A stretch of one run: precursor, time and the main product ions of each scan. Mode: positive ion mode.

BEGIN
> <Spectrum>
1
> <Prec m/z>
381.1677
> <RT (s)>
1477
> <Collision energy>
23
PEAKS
75.0631,6
202.0657,12
251.0824,7
381.1672,100
END

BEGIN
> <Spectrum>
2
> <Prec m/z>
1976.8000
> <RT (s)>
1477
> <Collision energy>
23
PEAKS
152.5422,100
194.5617,78
205.1414,80
255.3323,79
432.0909,97
432.2377,88
805.5001,92
1201.0273,100
1233.5514,83
1338.3646,90
1392.9598,87
1635.8774,93
END

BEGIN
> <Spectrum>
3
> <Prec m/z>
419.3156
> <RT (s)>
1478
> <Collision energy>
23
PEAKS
51.9564,80
78.0383,70
123.9026,100
131.0320,85
136.1064,75
241.1630,84
279.0823,82
410.4174,88
END

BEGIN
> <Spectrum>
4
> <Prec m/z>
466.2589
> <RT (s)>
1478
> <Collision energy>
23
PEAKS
146.8292,90
246.1458,95
296.2852,93
308.3090,100
456.1985,96
END

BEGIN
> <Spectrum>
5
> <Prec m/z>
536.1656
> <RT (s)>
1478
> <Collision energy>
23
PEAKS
281.0508,35
299.0620,100
385.0486,18
415.0357,27
503.1054,24
527.9473,18
END

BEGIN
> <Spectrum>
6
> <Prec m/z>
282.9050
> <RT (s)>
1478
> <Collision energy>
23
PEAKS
77.1084,100
124.0082,97
188.1599,95
256.3030,94
260.0208,93
END

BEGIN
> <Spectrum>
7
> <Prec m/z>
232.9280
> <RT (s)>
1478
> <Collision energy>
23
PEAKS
59.9304,68
95.9281,71
116.1088,79
151.0028,100
176.2228,70
END

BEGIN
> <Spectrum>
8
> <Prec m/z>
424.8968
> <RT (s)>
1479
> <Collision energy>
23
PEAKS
88.9781,100
142.0859,89
167.9936,91
279.8233,100
333.3991,93
END

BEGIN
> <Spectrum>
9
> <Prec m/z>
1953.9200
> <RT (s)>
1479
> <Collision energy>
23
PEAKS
160.4106,76
174.1652,81
194.2827,78
312.0898,83
317.0826,100
373.2428,93
528.6990,82
738.8536,79
764.0297,79
953.6417,100
1360.8807,88
END

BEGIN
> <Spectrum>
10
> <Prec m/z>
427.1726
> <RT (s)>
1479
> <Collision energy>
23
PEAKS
55.9973,16
157.8399,18
221.1427,19
226.7600,17
427.1713,100
END

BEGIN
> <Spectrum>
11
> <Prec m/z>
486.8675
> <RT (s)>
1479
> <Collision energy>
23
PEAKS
74.5240,84
110.0525,86
119.5023,77
135.6603,84
274.8315,90
344.6022,79
394.9698,100
END

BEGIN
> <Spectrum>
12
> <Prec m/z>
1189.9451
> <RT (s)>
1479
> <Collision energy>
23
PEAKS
144.9534,83
212.0972,88
220.8260,83
301.0257,77
305.3008,82
307.3477,76
359.0435,93
717.2591,100
747.8442,94
918.6533,96
1070.9988,91
END

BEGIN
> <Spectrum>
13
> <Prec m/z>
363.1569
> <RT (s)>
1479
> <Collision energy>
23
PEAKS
52.4334,21
67.1068,20
72.1554,16
167.8455,20
203.1031,19
257.6106,17
363.1559,100
END

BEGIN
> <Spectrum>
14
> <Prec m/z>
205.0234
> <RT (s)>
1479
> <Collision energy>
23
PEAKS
64.0681,10
88.9783,17
94.8659,8
205.0232,100
END

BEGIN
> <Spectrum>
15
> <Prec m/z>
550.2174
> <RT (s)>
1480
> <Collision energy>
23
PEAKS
120.0312,70
171.8693,100
183.1812,84
305.9659,89
409.9819,81
END

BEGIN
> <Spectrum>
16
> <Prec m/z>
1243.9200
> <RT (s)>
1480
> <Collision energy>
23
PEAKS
198.0193,56
202.0658,100
222.1055,62
228.7406,65
347.1701,64
363.0550,71
412.8405,63
489.1302,63
END

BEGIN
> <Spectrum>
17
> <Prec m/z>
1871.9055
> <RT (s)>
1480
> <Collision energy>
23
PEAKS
198.3831,75
215.9191,81
252.6235,91
283.6154,83
297.0410,79
317.5201,100
462.0601,92
556.7087,94
1753.6705,94
END

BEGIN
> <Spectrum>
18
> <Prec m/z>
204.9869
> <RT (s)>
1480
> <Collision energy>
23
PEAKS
47.0363,7
47.0724,8
88.9781,20
123.0738,8
130.1212,8
176.9925,10
204.9867,100
END

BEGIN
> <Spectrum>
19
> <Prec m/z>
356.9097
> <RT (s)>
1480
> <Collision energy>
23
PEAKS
83.9756,54
89.0564,52
159.8593,53
170.9789,56
202.0655,100
238.7729,55
243.1329,59
279.1486,54
287.0050,76
339.0432,52
END

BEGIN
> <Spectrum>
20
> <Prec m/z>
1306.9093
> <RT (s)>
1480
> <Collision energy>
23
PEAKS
140.0333,72
354.0699,81
397.7076,100
550.9882,85
577.6855,92
612.2444,95
687.7029,82
841.7703,85
END

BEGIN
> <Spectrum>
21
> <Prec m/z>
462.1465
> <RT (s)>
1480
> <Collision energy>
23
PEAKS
103.9897,89
130.0285,95
203.1476,94
285.3375,100
END

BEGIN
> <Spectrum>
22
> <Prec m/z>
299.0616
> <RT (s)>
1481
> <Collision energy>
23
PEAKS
72.9893,38
155.1989,42
174.1018,31
225.1284,37
282.0704,36
299.0624,100
END

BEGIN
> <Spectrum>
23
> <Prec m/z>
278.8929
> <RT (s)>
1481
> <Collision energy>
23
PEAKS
93.3296,100
115.0823,79
117.3605,78
132.6599,83
200.3023,86
END

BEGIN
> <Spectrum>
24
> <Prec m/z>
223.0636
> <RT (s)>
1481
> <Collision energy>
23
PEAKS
57.0413,11
72.9260,11
101.0916,15
121.0537,10
202.0889,20
223.0638,100
END

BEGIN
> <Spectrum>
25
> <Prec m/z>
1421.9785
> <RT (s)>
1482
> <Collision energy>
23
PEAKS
377.2931,15
404.4601,16
567.1700,15
712.1119,16
1421.9784,100
END

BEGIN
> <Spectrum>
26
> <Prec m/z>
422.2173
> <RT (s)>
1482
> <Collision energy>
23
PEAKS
53.9822,84
125.1456,100
186.8717,86
297.1826,87
307.9474,80
309.8575,83
END

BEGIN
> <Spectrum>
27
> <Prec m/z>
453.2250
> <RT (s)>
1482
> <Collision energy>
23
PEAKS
66.0487,30
71.1029,32
439.8372,38
453.2247,100
END

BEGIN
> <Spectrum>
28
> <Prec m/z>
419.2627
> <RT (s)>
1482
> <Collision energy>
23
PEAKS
124.9205,48
202.0658,100
207.8907,50
293.8452,55
350.8925,69
END

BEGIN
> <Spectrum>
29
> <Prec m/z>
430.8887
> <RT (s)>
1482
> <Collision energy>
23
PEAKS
51.9439,46
54.9283,39
90.9601,42
113.8956,49
163.1507,46
195.7784,44
202.0657,76
257.3107,44
289.1891,46
330.7299,50
354.1952,47
360.0284,100
361.0277,88
375.0377,50
END

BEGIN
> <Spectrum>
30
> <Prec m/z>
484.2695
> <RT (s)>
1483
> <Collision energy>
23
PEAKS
96.0112,52
102.9379,50
117.9272,54
203.0677,46
206.2563,51
211.1132,47
255.8807,58
484.2751,100
END

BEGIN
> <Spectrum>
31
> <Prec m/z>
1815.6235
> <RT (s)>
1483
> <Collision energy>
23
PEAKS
151.0682,87
167.9050,84
170.7674,96
227.1113,90
307.2575,80
422.1346,87
433.1360,93
520.6485,86
898.2418,100
1093.1566,87
1108.3340,91
1446.3551,90
1578.8782,92
1668.0580,99
END

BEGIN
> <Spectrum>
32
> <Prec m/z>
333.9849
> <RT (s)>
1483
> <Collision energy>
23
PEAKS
151.9395,42
201.8890,40
204.0272,100
205.0468,46
264.2728,45
303.7348,41
END

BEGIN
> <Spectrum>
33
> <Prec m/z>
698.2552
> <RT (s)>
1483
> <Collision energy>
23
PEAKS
88.9779,34
98.0724,26
153.0335,29
221.0841,40
239.0944,59
295.1026,100
340.8645,25
369.1220,38
570.7791,32
END

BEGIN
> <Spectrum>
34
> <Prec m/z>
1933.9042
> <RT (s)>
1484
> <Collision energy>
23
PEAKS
172.4634,90
184.4071,80
209.4923,85
423.7079,80
497.7254,100
571.5496,94
812.6515,82
884.7191,76
1236.6758,96
1351.9706,84
END

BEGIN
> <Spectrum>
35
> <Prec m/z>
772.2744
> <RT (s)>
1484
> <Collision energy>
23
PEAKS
104.1531,51
118.7682,70
133.2041,59
179.5526,53
266.6304,73
295.1030,92
369.1229,100
705.1028,56
END

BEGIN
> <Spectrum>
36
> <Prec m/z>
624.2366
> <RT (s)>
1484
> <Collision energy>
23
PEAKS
79.8749,41
94.9303,42
96.9575,45
124.8819,40
135.9827,39
142.0880,42
143.0992,43
295.1027,100
387.6816,49
560.0912,49
END

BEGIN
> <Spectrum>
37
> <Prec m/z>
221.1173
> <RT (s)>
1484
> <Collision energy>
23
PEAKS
58.0352,6
76.9040,5
90.9585,6
90.9767,29
100.1395,5
103.8875,5
154.0137,5
221.1173,100
END

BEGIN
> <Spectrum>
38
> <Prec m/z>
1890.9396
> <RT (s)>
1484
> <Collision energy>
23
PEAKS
319.1378,69
339.5874,86
362.7215,74
386.5326,93
529.3196,81
873.6361,93
913.0729,100
984.4849,98
1016.9860,79
1324.9249,73
1371.7632,75
1441.7299,81
1582.1187,79
1713.9982,90
END

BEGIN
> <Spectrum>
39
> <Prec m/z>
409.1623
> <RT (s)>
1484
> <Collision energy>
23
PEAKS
114.1058,22
143.8918,22
307.2606,22
407.4240,24
409.1624,100
END

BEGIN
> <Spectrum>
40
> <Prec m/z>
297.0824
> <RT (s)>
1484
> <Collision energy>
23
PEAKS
106.0031,89
152.8802,100
169.8945,94
END

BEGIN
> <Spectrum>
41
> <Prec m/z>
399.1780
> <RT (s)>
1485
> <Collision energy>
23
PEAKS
62.8919,3
87.9090,2
123.0384,2
211.1465,3
236.2548,2
240.2241,2
357.2269,2
399.1778,100
END

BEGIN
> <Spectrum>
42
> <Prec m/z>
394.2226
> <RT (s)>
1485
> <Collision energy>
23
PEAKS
58.9877,70
89.0307,98
95.9096,82
139.8255,79
144.8777,100
151.9394,78
170.0580,89
273.2095,98
337.0842,86
END

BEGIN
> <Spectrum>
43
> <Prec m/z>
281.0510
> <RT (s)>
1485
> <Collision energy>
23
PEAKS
92.0575,42
92.9566,46
281.0510,100
END

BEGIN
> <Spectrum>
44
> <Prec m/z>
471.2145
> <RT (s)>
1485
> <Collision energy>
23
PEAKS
52.0571,22
62.9635,23
247.2538,24
398.2186,26
471.2140,100
END

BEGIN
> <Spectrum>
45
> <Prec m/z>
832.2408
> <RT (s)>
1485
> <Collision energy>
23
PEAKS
167.0562,8
204.7772,6
221.0849,13
239.0956,18
277.9437,6
281.0522,14
292.8981,7
299.0610,31
355.0697,100
355.0961,8
373.0815,9
399.0276,7
414.9516,8
415.0367,14
480.6830,7
516.1600,6
545.4410,6
777.5193,7
END

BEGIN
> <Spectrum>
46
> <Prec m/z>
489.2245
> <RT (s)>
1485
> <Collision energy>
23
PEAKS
62.0911,6
105.8981,6
134.1543,7
215.2747,6
235.1062,7
298.7821,7
310.9475,6
393.6870,7
418.9947,9
489.2241,100
END

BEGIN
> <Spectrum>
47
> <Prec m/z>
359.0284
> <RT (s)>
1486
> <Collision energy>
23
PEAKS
61.6597,96
71.5972,83
76.7887,85
88.9783,94
110.3591,100
133.3132,88
203.0709,82
END

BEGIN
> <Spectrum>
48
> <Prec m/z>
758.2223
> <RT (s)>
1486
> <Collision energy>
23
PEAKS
80.9479,6
91.0574,4
149.0451,9
167.0556,10
221.0848,14
225.0431,11
239.0944,21
281.0503,32
295.1038,9
299.0616,100
327.9816,3
341.0177,8
355.0700,44
359.0286,37
415.0363,48
429.0882,55
503.1066,55
758.2184,7
END

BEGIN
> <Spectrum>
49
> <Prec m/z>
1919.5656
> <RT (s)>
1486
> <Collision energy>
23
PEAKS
188.3785,86
208.0274,77
296.0220,89
302.1714,77
312.8549,87
367.1924,90
583.3354,80
661.6191,85
686.1075,86
1041.4105,89
1069.4637,83
1207.7507,91
1281.5223,84
1770.9823,100
END

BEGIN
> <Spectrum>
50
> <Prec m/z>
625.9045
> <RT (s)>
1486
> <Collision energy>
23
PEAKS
85.9137,100
99.0300,84
161.0578,81
191.0156,82
239.0950,79
252.2635,95
298.7528,89
371.7083,88
451.2177,86
END

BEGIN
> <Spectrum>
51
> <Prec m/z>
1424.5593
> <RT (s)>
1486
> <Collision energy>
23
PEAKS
150.0736,92
170.0698,88
382.2371,87
386.8503,99
420.1486,84
593.8572,91
599.9485,97
653.2493,83
991.9076,100
END

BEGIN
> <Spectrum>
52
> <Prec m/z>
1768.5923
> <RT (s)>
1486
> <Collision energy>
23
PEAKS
275.4286,89
304.0459,85
332.8053,84
505.9318,86
583.4557,99
703.4725,98
733.2049,88
1175.1593,96
1236.8571,96
1651.3037,100
END

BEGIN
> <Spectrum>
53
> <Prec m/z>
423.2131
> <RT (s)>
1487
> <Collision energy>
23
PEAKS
51.0432,9
53.0773,7
93.0635,9
423.2138,100
END

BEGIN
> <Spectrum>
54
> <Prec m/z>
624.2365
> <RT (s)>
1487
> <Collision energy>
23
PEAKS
82.0412,92
90.9767,89
112.1407,77
188.0862,83
211.1906,77
274.8406,78
308.9431,90
333.1901,90
579.9269,100
END

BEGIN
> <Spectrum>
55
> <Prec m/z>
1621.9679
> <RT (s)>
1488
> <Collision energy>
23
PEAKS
250.0686,20
1621.9597,100
END

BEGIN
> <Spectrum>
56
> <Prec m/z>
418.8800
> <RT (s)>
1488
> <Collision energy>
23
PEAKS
71.9978,57
88.9783,69
102.1349,60
223.7684,57
282.9042,100
321.8169,61
350.8907,79
380.3275,77
397.2941,63
END

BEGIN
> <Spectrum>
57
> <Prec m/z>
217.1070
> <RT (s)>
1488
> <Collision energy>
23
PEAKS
77.9762,14
87.9626,15
146.9720,17
155.0701,22
199.9553,15
217.1065,100
END

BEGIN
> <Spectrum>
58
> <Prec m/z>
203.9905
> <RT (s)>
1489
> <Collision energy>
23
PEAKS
45.9495,11
167.9241,13
203.9907,100
END

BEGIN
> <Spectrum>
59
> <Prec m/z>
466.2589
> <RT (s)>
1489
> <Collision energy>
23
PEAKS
68.7064,88
132.7879,91
200.2511,94
307.0893,85
434.1908,100
END

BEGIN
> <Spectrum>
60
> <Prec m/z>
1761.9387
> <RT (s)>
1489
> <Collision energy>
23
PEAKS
150.8242,75
158.8981,66
165.8282,62
197.3019,65
202.0659,100
242.7560,62
247.3057,67
259.1395,61
278.2480,69
304.8410,63
315.9413,65
383.8773,62
385.9639,69
455.1440,63
842.1062,65
988.5519,61
1092.0590,68
1219.4578,75
END

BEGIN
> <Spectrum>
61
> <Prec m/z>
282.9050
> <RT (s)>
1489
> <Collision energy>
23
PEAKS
86.0819,86
265.7666,100
266.8509,84
END

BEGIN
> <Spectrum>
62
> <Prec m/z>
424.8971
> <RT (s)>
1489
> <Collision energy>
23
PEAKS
95.0604,81
102.1164,87
112.0600,98
208.1375,100
300.0379,84
END

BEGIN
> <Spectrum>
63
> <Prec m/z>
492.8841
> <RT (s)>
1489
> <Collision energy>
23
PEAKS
76.9534,84
77.9870,81
79.0205,80
102.1151,87
204.2007,93
316.1849,79
326.9597,82
387.0386,100
END

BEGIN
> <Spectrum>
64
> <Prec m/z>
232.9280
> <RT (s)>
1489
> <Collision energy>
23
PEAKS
90.1228,100
118.9427,98
123.1521,84
232.9280,94
END

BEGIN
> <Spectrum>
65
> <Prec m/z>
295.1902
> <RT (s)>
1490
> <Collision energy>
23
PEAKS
83.9306,55
88.0440,60
120.1181,64
157.1756,53
164.9204,100
219.2622,63
295.1890,65
END

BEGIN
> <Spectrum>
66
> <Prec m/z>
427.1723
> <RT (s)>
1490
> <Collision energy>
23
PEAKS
85.1051,20
130.0325,21
198.8258,27
376.0509,27
427.1726,100
END

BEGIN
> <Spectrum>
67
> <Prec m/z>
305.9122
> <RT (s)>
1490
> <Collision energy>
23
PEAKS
60.2315,89
60.2514,97
66.4262,76
80.7742,84
87.1357,100
107.9453,96
116.3278,99
118.7405,83
152.7361,86
END

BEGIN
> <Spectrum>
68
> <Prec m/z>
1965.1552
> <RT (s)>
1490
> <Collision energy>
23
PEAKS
153.5688,88
179.8687,95
185.1943,95
318.3687,83
319.6971,76
368.0457,96
395.5505,78
417.9588,85
449.4094,85
619.5795,79
632.9977,92
716.7663,85
732.4262,92
739.4113,97
830.0894,89
935.3021,100
END

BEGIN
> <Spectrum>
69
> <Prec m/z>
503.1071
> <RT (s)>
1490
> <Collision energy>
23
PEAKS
106.0259,25
120.0923,31
185.8707,26
199.0285,30
220.0532,25
224.1754,25
227.0441,24
232.7341,26
281.0526,32
293.8899,27
299.0620,100
367.9684,29
404.0574,29
415.0369,76
503.1090,28
END

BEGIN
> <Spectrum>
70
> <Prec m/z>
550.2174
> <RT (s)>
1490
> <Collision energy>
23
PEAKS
202.0659,100
290.3369,58
333.0700,50
334.2891,53
375.3607,54
END

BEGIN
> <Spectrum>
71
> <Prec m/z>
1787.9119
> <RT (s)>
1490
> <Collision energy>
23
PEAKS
245.8026,79
328.6297,91
335.0205,81
476.6086,88
916.4874,96
1575.7732,100
END

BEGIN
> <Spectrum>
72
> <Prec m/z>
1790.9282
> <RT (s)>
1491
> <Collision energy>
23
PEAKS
151.5454,100
231.9485,93
277.4457,93
413.6533,83
426.2472,84
459.7011,84
473.2420,97
578.4199,89
697.8207,91
1181.8669,93
END

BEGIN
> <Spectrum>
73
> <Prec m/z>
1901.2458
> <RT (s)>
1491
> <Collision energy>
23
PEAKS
171.7535,92
181.3148,76
183.0063,94
193.5348,77
324.8520,100
361.7528,85
562.4875,88
649.4281,89
END

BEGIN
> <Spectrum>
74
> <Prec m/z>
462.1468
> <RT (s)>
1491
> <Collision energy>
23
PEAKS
73.0707,86
231.1315,100
236.1828,94
392.0239,86
END

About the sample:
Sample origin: Homo sapiens
Acquired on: Thermo Orbitrap Exploris 240
Time: 48 hours post infection
Treatment: HCMV infection (TB40/E-GFP)
Material: cultured fibroblast cells
Strain: HFF-hTERT fibroblasts
This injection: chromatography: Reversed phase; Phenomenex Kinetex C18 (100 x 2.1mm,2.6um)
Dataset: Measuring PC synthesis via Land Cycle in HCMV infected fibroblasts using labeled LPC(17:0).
